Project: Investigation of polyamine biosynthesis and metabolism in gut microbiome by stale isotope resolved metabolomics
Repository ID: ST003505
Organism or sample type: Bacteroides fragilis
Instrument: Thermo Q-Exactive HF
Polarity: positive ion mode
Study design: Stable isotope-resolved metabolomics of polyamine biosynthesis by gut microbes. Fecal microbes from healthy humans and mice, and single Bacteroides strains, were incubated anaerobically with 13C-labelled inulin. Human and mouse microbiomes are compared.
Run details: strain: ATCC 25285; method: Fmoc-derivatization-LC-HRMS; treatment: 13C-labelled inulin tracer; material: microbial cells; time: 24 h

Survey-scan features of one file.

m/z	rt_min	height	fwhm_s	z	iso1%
87.092	12.34	1.2e6	4	-	-
153.114	12.34	1.1e6	7	-	-
151.098	12.34	1.1e6	3	-	-
446.275	12.34	9.3e5	5	-	-
118.086	12.37	2.1e6	8	-	-
344.316	12.38	1.7e6	10	1	22
528.332	12.41	3.2e6	8	-	-
111.021	12.42	3.0e6	28	-	-
587.369	12.42	9.9e5	8	1	42
556.442	12.42	8.5e5	7	1	37
523.246	12.43	7.0e6	8	1	31
561.275	12.43	4.4e6	8	1	40
118.087	12.43	2.9e6	47	1	7
376.319	12.43	1.9e6	7	-	-
535.250	12.43	1.7e6	35	-	-
337.285	12.43	1.7e6	8	1	24
133.101	12.43	1.5e6	12	1	15
319.300	12.43	1.1e6	11	1	33
149.096	12.43	1.1e6	6	-	-
530.348	12.43	1.0e6	7	1	40
242.211	12.43	9.7e5	14	-	-
547.209	12.43	8.7e5	17	-	-
199.169	12.44	6.1e6	9	1	15
111.117	12.44	3.7e6	7	1	10
337.201	12.44	3.5e6	8	1	24
189.112	12.44	1.3e6	9	-	-
81.045	12.44	9.6e5	5	-	-
309.204	12.45	1.5e6	6	1	16
207.159	12.46	1.1e6	79	-	-
124.087	12.47	6.6e6	2	-	-
87.092	12.47	2.0e6	2	-	-
122.071	12.47	1.7e6	6	-	-
128.118	12.47	1.3e6	2	-	-
529.335	12.47	1.3e6	5	-	-
91.055	12.47	1.2e6	14	-	-
149.082	12.47	9.0e5	5	-	-
165.114	12.47	8.3e5	4	-	-
166.086	12.48	2.7e6	9	1	10
337.155	12.48	1.9e6	36	-	-
105.070	12.48	1.8e6	20	1	11
427.165	12.48	1.4e6	2	1	34
182.081	12.48	1.3e6	5	-	-
538.353	12.48	1.1e6	12	1	49
242.248	12.49	9.2e5	10	-	-
282.270	12.50	6.5e6	11	-	-
228.196	12.50	4.3e6	12	1	20
170.154	12.50	8.3e5	10	-	-
559.520	12.51	5.8e6	6	1	37
245.226	12.52	4.9e6	10	1	26
472.180	12.52	4.8e6	8	1	27
184.170	12.52	1.2e6	10	-	-
198.185	12.52	1.1e6	9	-	-
238.199	12.53	1.7e6	10	-	-
551.709	12.53	8.6e5	7	1	48
224.201	12.53	8.4e5	10	-	-
210.185	12.54	9.7e5	9	-	-
434.139	12.55	2.2e6	7	1	26
85.077	12.56	4.5e6	2	-	-
114.092	12.56	2.2e6	88	-	-
267.268	12.56	1.3e6	15	-	-
163.098	12.57	1.5e6	13	-	-
460.363	12.57	9.2e5	7	1	28
265.253	12.58	8.3e6	8	1	20
455.277	12.58	5.0e6	8	1	25
126.103	12.58	1.6e6	7	-	-
115.087	12.58	1.4e6	33	-	-
283.263	12.58	1.3e6	8	1	24
228.232	12.58	1.1e6	10	-	-
424.363	12.58	1.0e6	9	-	-
120.081	12.58	9.6e5	4	-	-
396.253	12.58	9.1e5	8	1	29
363.310	12.58	9.0e5	10	-	-
380.337	12.58	8.2e5	7	-	-
417.321	12.59	8.1e6	8	1	29
540.535	12.59	7.8e6	12	1	38
247.242	12.59	1.5e6	7	1	22
434.348	12.60	2.9e6	10	1	31
319.284	12.60	1.5e6	8	1	19
300.290	12.61	2.4e6	9	1	19
275.258	12.62	2.1e6	9	1	23
279.196	12.64	2.4e6	10	-	-
281.202	12.64	1.1e6	10	1	22
111.021	12.65	2.5e6	2	-	-
445.120	12.65	1.2e6	8	-	-
85.077	12.67	8.0e6	2	-	-
83.061	12.67	5.7e6	3	-	-
110.072	12.67	3.2e6	15	-	-
101.071	12.67	1.8e6	6	-	-
87.092	12.67	1.7e6	2	-	-
126.103	12.67	1.6e6	4	-	-
128.118	12.67	1.3e6	2	-	-
421.251	12.68	2.0e6	34	-	-
385.154	12.68	1.9e6	8	1	22
523.472	12.68	1.7e6	27	1	39
423.251	12.68	1.4e6	26	1	23
363.172	12.68	1.3e6	9	1	21
85.040	12.68	1.2e6	5	-	-
362.305	12.68	1.1e6	9	-	-
571.199	12.68	8.8e5	20	-	-
81.045	12.70	1.8e6	4	-	-
